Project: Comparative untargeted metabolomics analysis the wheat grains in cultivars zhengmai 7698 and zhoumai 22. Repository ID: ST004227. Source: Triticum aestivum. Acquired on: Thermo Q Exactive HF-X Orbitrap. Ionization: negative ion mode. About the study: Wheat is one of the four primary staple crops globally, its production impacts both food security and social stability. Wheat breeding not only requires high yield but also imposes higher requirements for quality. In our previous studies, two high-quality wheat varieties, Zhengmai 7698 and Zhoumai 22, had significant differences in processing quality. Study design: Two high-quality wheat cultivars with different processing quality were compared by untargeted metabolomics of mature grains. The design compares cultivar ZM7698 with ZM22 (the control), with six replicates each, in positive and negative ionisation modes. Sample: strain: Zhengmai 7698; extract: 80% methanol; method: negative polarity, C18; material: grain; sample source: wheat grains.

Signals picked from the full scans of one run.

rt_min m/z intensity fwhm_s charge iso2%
8.31 568.9644 1.5e6 4 - -
8.31 647.3290 1.4e6 6 - -
8.32 593.2737 2.0e6 5 1 -
8.32 601.3235 1.4e6 6 - -
8.32 313.2386 1.2e6 13 - -
8.32 761.4983 1.2e6 20 - -
8.33 767.4877 1.6e6 45 - -
8.33 431.2030 1.2e6 5 - -
8.34 637.1811 4.2e6 5 1 -
8.34 705.1686 2.9e6 5 1 -
8.34 355.2019 2.0e6 5 1 33
8.34 381.1956 2.0e6 5 1 -
8.34 495.1892 1.6e6 5 - -
8.34 631.1642 1.3e6 5 - -
8.34 319.2254 1.2e6 6 - -
8.35 569.1935 7.5e6 5 1 -
8.35 363.2154 3.4e6 8 1 -
8.35 617.4766 2.2e6 4 1 -
8.35 773.1562 2.1e6 5 1 -
8.35 427.2013 1.9e6 5 1 -
8.35 841.1436 1.7e6 5 1 -
8.35 685.4640 1.2e6 4 - -
8.36 377.1616 6.5e6 5 1 -
8.36 559.3124 3.7e6 4 1 -
8.36 445.1490 1.6e6 5 - -
8.36 563.1765 1.5e6 5 1 -
8.36 513.1363 1.3e6 5 - -
8.38 595.2903 1.4e6 5 1 -
8.39 306.9192 3.3e6 147 - -
8.40 505.2576 4.6e6 5 1 -
8.40 765.3921 2.2e6 10 1 -
8.40 527.2860 1.4e6 4 - -
8.40 512.2995 1.3e6 5 - -
8.41 811.3979 2.2e6 8 1 -
8.41 455.3168 1.2e6 7 - -
8.42 342.2649 2.5e6 5 1 -
8.42 379.1561 2.3e6 8 1 -
8.42 577.2691 2.0e6 5 1 -
8.43 112.9868 1.9e6 2 - -
8.44 424.2471 2.5e6 4 1 -
8.44 630.3031 1.9e6 5 1 -
8.44 394.8907 1.5e6 64 - -
8.45 269.2123 6.6e6 4 1 -
8.45 502.2942 4.3e6 5 1 -
8.45 337.1997 2.6e6 4 1 -
8.45 347.1510 2.0e6 5 - -
8.45 540.2345 2.0e6 5 1 -
8.45 308.9158 1.2e6 134 - -
8.45 608.2225 1.0e6 5 - -
8.46 518.2525 4.4e6 5 1 -
8.47 165.0400 7.2e6 6 - -
8.47 224.0269 2.5e6 5 - -
8.47 240.0582 1.2e6 4 - -
8.48 542.2504 6.8e6 5 1 6
8.48 149.0086 3.6e6 5 - -
8.48 649.3445 2.5e6 5 1 -
8.48 610.2381 2.3e6 5 1 -
8.48 225.0249 2.0e6 5 - -
8.48 678.2256 1.5e6 5 1 -
8.48 241.0564 1.1e6 4 - -
8.49 484.3056 1.8e6 11 1 -
8.51 441.3010 7.9e6 4 1 -
8.51 463.2832 2.3e6 4 - -
8.51 238.9315 1.9e6 153 - -
8.51 786.8436 1.6e6 96 - -
8.51 373.0451 1.3e6 6 1 -
8.52 397.1350 5.6e6 5 1 -
8.52 746.5068 4.7e6 122 - -
8.52 859.3560 3.6e6 5 1 16
8.52 513.3066 2.1e6 5 - -
8.52 745.3634 1.9e6 5 1 -
8.52 371.2590 1.7e6 5 1 -
8.52 284.2231 1.0e6 4 - -
8.53 271.2278 8.1e6 4 1 -
8.53 524.2992 2.7e6 5 1 -
8.53 339.2151 2.5e6 4 1 -
8.53 415.1459 2.1e6 5 1 -
8.53 837.4901 1.7e6 32 1 -
8.53 713.3529 1.6e6 4 1 40
8.54 313.2384 1.9e6 5 1 -
8.54 464.2778 1.2e6 5 1 -
8.54 275.1687 1.1e6 9 - -
8.54 335.2204 1.0e6 4 - -
8.55 593.2733 6.0e6 5 1 -
8.55 367.2465 2.2e6 12 1 -
8.55 267.1577 1.6e6 4 - -
8.55 329.1283 1.4e6 4 - -
8.55 471.1199 1.2e6 4 - -
8.55 607.0954 1.2e6 5 - -
8.55 199.1697 1.1e6 4 - -
8.55 743.0700 1.1e6 5 - -
8.55 539.1074 1.0e6 5 - -
8.56 299.2591 7.0e6 12 1 -
8.56 431.2201 1.7e6 7 1 -
8.56 965.5537 1.5e6 40 1 -
8.56 487.2904 1.4e6 4 - -
8.56 686.4768 1.3e6 25 - -
8.56 675.0828 1.1e6 4 - -
8.57 421.1878 4.3e6 5 1 -
8.58 243.1963 2.6e6 4 - -
